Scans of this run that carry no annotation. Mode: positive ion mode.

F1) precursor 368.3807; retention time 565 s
368.379 10000; 253.111 1315; 253.089 1238; 366.373 1238; 295.148 1199; 124.992 1180; 124.024 1122; 181.061 1102; 137.034 1064; 237.113 1006; 116.057 986; 193.063 967; 123.055 948; 97.075 928

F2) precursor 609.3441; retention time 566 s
609.338 10000; 607.325 1130; 283.251 479; 123.015 461; 195.081 261; 181.062 190; 379.254 155; 261.172 150; 235.122 140; 607.387 140; 207.080 137; 389.320 137; 599.810 137; 221.097 134

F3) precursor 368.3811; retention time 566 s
368.383 10000; 123.017 6797; 237.090 5088; 181.066 3594; 366.367 2883; 211.078 2349; 115.052 2313; 197.100 2313; 253.088 2206; 83.053 2064; 309.117 1993; 221.104 1957; 179.050 1851; 307.139 1815

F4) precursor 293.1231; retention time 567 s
237.095 10000; 291.147 8249; 123.016 6398; 291.177 5598; 235.116 3649; 139.014 2999; 291.247 2999; 177.069 2650; 90.946 2549; 125.032 2549; 219.044 2300; 247.121 2149; 191.161 1949; 195.079 1949

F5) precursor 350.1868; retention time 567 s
350.182 10000; 293.126 5194; 293.152 4287; 277.130 2727; 123.058 2425; 348.319 2252; 265.130 2165; 102.988 2122; 258.921 2122; 165.064 2034; 181.101 1991; 315.172 1861; 271.162 1818; 331.329 1775

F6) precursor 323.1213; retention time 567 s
321.164 10000; 265.087 5964; 321.116 5768; 321.192 5065; 267.109 4616; 195.077 3655; 233.132 3461; 265.130 3399; 321.228 3271; 303.111 3205; 153.031 3012; 184.185 2949; 280.212 2949; 259.122 2884

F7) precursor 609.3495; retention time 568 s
609.341 10000; 607.325 1051; 123.015 424; 211.074 238; 284.261 220; 607.416 214; 481.273 190; 283.254 181; 310.093 163; 103.009 157; 122.899 145; 189.029 145; 364.104 145; 195.099 143

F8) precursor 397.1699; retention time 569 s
395.227 10000; 395.194 6201; 209.058 5259; 395.163 4934; 177.064 2467; 265.095 2467; 181.067 2273; 295.144 2208; 123.017 2142; 124.914 1818; 163.050 1818; 323.131 1624; 361.309 1559; 336.144 1526

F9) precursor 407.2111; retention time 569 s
405.218 10000; 405.178 6112; 363.198 5333; 223.076 4444; 349.152 4111; 405.262 4001; 235.110 3722; 205.069 3555; 349.191 3444; 221.095 3334; 237.092 3221; 261.126 3166; 351.208 2833; 177.034 2778

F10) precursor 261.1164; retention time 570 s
261.117 10000; 182.987 320; 205.063 294; 221.124 252; 233.881 220; 126.948 215; 183.077 215; 177.112 194; 243.082 178; 148.083 168; 214.968 157; 203.087 152; 205.035 126; 123.017 121

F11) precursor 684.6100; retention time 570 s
407.296 10000; 684.614 8301; 136.985 8091; 667.590 3567; 391.294 2500; 389.281 2360; 152.979 2092; 409.300 1840; 170.993 1615; 682.379 1475; 408.304 1461; 681.493 1377; 668.591 1349; 120.987 1293

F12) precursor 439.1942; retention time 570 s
437.226 10000; 124.063 3013; 123.014 2510; 209.062 2292; 211.077 2052; 137.034 1791; 295.156 1681; 307.141 1637; 123.057 1572; 163.052 1506; 380.164 1484; 269.122 1462; 311.135 1376; 437.319 1310

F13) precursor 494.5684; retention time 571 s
279.148 10000; 233.100 6363; 123.015 6279; 492.299 6196; 237.097 6033; 434.301 4875; 349.160 4629; 435.262 4463; 334.140 4213; 460.356 4133; 491.357 4050; 323.131 3967; 293.123 3883; 435.192 3883

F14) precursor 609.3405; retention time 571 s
609.338 10000; 607.329 486; 283.257 298; 607.445 230; 351.169 190; 265.138 175; 607.381 170; 309.112 155; 373.191 150; 551.280 143; 606.345 143; 239.120 138; 607.275 135; 436.316 130

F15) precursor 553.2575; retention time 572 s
550.623 10000; 551.624 5684; 551.289 2188; 181.062 1146; 551.350 1065; 124.094 951; 550.565 905; 281.124 870; 551.442 836; 529.928 779; 123.014 745; 423.234 721; 298.330 710; 536.442 665

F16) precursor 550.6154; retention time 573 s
547.364 10000; 298.336 9382; 299.348 8523; 136.982 8400; 325.149 7286; 547.435 6791; 285.333 6300; 219.074 6050; 379.147 6050; 465.350 6050; 224.085 5927; 548.605 5805; 295.135 5682; 365.189 5682

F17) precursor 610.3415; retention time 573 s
610.344 10000; 607.324 1314; 123.056 807; 608.334 634; 205.074 520; 311.281 487; 607.367 474; 608.646 453; 361.151 434; 315.180 374; 391.198 374; 395.161 374; 607.408 367; 123.014 354

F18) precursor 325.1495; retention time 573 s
323.136 10000; 237.098 4387; 197.058 3096; 181.062 2788; 323.172 2654; 209.065 2380; 137.033 2347; 235.111 2109; 323.202 2075; 97.076 2041; 211.078 1938; 193.071 1769; 85.072 1632; 323.036 1632

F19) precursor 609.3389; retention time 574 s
609.340 10000; 607.331 609; 283.252 480; 607.387 278; 337.226 197; 255.214 194; 367.165 186; 607.521 163; 353.085 155; 123.015 152; 365.184 147; 267.147 136; 316.843 136; 606.455 136

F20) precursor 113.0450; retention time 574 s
113.044 10000; 83.029 1744; 97.981 916; 100.980 777; 98.978 674; 86.027 535; 82.023 432

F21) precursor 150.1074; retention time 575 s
150.105 10000; 122.071 1967; 135.079 246; 113.936 238; 120.057 230; 120.962 230; 123.071 223; 135.006 123

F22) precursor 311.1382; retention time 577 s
311.134 10000; 309.120 7822; 309.152 6284; 223.081 2737; 253.125 2625; 309.214 2179; 179.053 2123; 309.185 2039; 251.105 1956; 178.072 1871; 97.065 1312; 193.151 1201; 175.101 1118; 226.936 1118

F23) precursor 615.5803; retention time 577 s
613.340 10000; 615.583 6729; 613.556 2756; 613.418 2126; 365.191 1705; 191.086 1659; 267.106 1613; 253.131 1519; 137.037 1449; 295.140 1449; 188.021 1401; 409.073 1355; 127.012 1215; 559.296 1191

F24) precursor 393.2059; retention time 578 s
393.202 10000; 391.204 1960; 367.757 704; 391.263 662; 265.090 560; 375.208 560; 277.128 509; 309.130 501; 305.162 492; 391.165 424; 336.179 399; 90.947 391; 279.144 391; 205.057 374

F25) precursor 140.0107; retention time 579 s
140.008 10000; 121.041 1059; 116.945 573

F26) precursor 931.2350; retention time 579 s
929.228 10000; 931.239 7363; 929.725 1498; 928.827 1390; 928.164 1335; 295.137 1317; 485.235 1065; 354.215 993; 303.098 920; 311.113 903; 435.291 903; 928.269 903; 184.946 884; 253.830 867

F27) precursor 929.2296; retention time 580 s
929.231 10000; 355.063 2150; 371.092 1656; 446.121 1326; 372.096 1011; 373.086 994; 927.719 960; 341.008 943; 925.776 917; 356.073 909; 431.081 824; 447.133 731; 281.045 722; 445.110 696

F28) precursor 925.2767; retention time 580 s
355.064 10000; 371.091 9272; 429.078 5679; 266.988 4424; 359.021 4221; 341.005 4041; 223.049 3918; 281.038 3577; 356.054 3413; 445.110 3394; 225.025 2969; 207.015 2505; 301.045 2122; 447.117 2101

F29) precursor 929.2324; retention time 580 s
929.227 10000; 371.096 2180; 373.093 1823; 355.058 1509; 372.087 1355; 356.058 1317; 446.121 1188; 447.111 1071; 431.076 985; 925.270 948; 926.269 862; 299.044 813; 445.119 794; 282.041 720

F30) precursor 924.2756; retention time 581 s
355.061 10000; 371.092 7041; 299.048 6060; 372.093 5898; 429.082 5322; 223.048 4741; 356.055 4441; 207.016 4021; 357.071 3879; 446.118 3340; 445.114 3140; 284.994 3040; 281.037 3000; 359.015 2820

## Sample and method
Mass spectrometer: maXis
Study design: Evaluation of a fecal sampling kit by LC-MS, comparing swab storage solutions of 95% versus 100% ethanol. Kit components (swabs, solutions) and solvents were run as blanks alongside human fecal swab samples.
Run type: blank
Title: 20200205 FecalKit LCMS Evaluation
Accession: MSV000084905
